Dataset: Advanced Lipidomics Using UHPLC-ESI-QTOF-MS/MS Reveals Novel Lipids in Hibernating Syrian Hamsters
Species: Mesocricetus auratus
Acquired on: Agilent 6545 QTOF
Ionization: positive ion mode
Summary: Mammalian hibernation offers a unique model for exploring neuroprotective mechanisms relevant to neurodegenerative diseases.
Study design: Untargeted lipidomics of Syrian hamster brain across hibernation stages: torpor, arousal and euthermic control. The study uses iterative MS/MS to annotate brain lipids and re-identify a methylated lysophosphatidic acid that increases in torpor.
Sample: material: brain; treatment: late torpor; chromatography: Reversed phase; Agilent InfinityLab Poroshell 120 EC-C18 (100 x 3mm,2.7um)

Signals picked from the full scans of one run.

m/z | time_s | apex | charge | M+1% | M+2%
472.410 | 273 | 1.8e3 | - | - | -
466.369 | 273 | 5.7e2 | - | - | -
270.315 | 274 | 6.6e2 | - | - | -
240.153 | 274 | 5.4e2 | - | - | -
527.403 | 275 | 5.1e2 | - | - | -
168.149 | 275 | 4.9e2 | - | - | -
640.535 | 276 | 1.1e3 | - | - | -
324.229 | 276 | 5.2e2 | - | - | -
542.425 | 276 | 4.9e2 | - | - | -
528.431 | 276 | 4.8e2 | - | - | -
236.970 | 276 | 4.5e2 | - | - | -
416.373 | 277 | 6.3e2 | - | - | -
172.097 | 277 | 6.2e2 | - | - | -
269.035 | 278 | 5.8e2 | - | - | -
547.365 | 278 | 5.6e2 | - | - | -
140.001 | 278 | 5.5e2 | - | - | -
772.613 | 279 | 8.8e2 | 1 | 54 | -
816.640 | 279 | 8.2e2 | - | - | -
228.984 | 279 | 6.6e2 | - | - | -
597.515 | 279 | 5.7e2 | - | - | -
394.302 | 279 | 5.3e2 | - | - | -
728.586 | 280 | 8.4e2 | - | - | -
381.339 | 280 | 5.6e2 | - | - | -
683.236 | 281 | 3.1e3 | 1 | 55 | -
132.139 | 281 | 5.3e2 | - | - | -
178.127 | 282 | 9.5e2 | - | - | -
371.163 | 282 | 8.5e2 | - | - | -
934.639 | 283 | 1.8e3 | 1 | 65 | -
441.405 | 283 | 6.1e2 | - | - | -
181.169 | 283 | 4.8e2 | - | - | -
140.069 | 283 | 4.8e2 | - | - | -
370.432 | 284 | 1.2e3 | - | - | -
975.666 | 284 | 1.0e3 | - | - | -
163.968 | 284 | 9.5e2 | - | - | -
166.086 | 284 | 4.5e2 | - | - | -
158.999 | 285 | 4.9e2 | - | - | -
314.933 | 285 | 4.5e2 | - | - | -
399.350 | 286 | 1.2e3 | - | - | -
154.142 | 286 | 5.8e2 | - | - | -
437.353 | 286 | 5.0e2 | - | - | -
514.420 | 286 | 4.7e2 | - | - | -
684.561 | 287 | 9.3e2 | 1 | 44 | -
228.986 | 287 | 6.7e2 | - | - | -
641.539 | 287 | 5.4e2 | - | - | -
126.127 | 287 | 5.0e2 | - | - | -
233.931 | 287 | 4.7e2 | - | - | -
612.163 | 288 | 1.0e3 | 1 | 57 | -
1275.083 | 288 | 6.9e2 | - | - | -
400.377 | 288 | 5.4e2 | - | - | -
465.389 | 288 | 5.2e2 | - | - | -
129.107 | 288 | 4.6e2 | - | - | -
552.483 | 289 | 1.0e3 | - | - | -
1252.601 | 289 | 7.6e2 | 2 | 102 | -
1286.560 | 289 | 4.9e2 | - | - | -
1231.593 | 290 | 7.6e2 | 2 | 91 | -
489.398 | 291 | 6.2e2 | - | - | -
1243.085 | 291 | 6.1e2 | 2 | 75 | -
372.345 | 291 | 5.1e2 | - | - | -
559.430 | 291 | 4.8e2 | - | - | -
159.036 | 291 | 4.7e2 | - | - | -
508.456 | 292 | 1.3e3 | - | - | -
321.228 | 292 | 6.2e2 | - | - | -
281.295 | 292 | 4.9e2 | - | - | -
110.083 | 293 | 6.8e2 | - | - | -
553.487 | 293 | 6.7e2 | - | - | -
461.430 | 294 | 1.4e3 | 1 | 29 | -
202.180 | 294 | 6.1e2 | - | - | -
298.347 | 295 | 1.1e3 | - | - | -
140.002 | 296 | 5.8e2 | - | - | -
185.014 | 296 | 5.2e2 | - | - | -
563.344 | 297 | 5.2e2 | - | - | -
477.368 | 298 | 2.8e3 | 1 | 41 | -
421.327 | 298 | 6.3e2 | - | - | -
615.456 | 298 | 5.3e2 | - | - | -
372.347 | 298 | 4.8e2 | - | - | -
1086.046 | 299 | 2.3e3 | 2 | 114 | -
1108.028 | 299 | 2.0e3 | 2 | 109 | -
1097.037 | 299 | 1.7e3 | 2 | 107 | -
1119.020 | 299 | 1.5e3 | 2 | 121 | -
396.394 | 299 | 1.4e3 | - | - | -
1140.997 | 299 | 1.4e3 | 2 | 86 | -
1130.011 | 299 | 1.3e3 | 2 | 108 | -
226.132 | 299 | 6.6e2 | - | - | -
354.948 | 299 | 4.7e2 | - | - | -
491.384 | 300 | 7.8e2 | - | - | -
433.331 | 300 | 7.1e2 | - | - | -
1151.992 | 300 | 5.0e2 | - | - | -
334.222 | 300 | 4.5e2 | - | - | -
488.394 | 301 | 1.4e3 | - | - | -
596.509 | 301 | 1.2e3 | - | - | -
441.297 | 301 | 9.7e2 | - | - | -
509.462 | 301 | 6.3e2 | - | - | -
421.362 | 301 | 5.1e2 | - | - | -
419.315 | 302 | 3.6e3 | 1 | 36 | -
1119.997 | 302 | 2.6e3 | 2 | 129 | -
1213.968 | 302 | 1.2e3 | 2 | 93 | -
1130.990 | 302 | 1.1e3 | 2 | 113 | -
1494.828 | 302 | 9.0e2 | 1 | 99 | 49
529.422 | 302 | 6.4e2 | - | - | -
344.299 | 302 | 5.2e2 | - | - | -
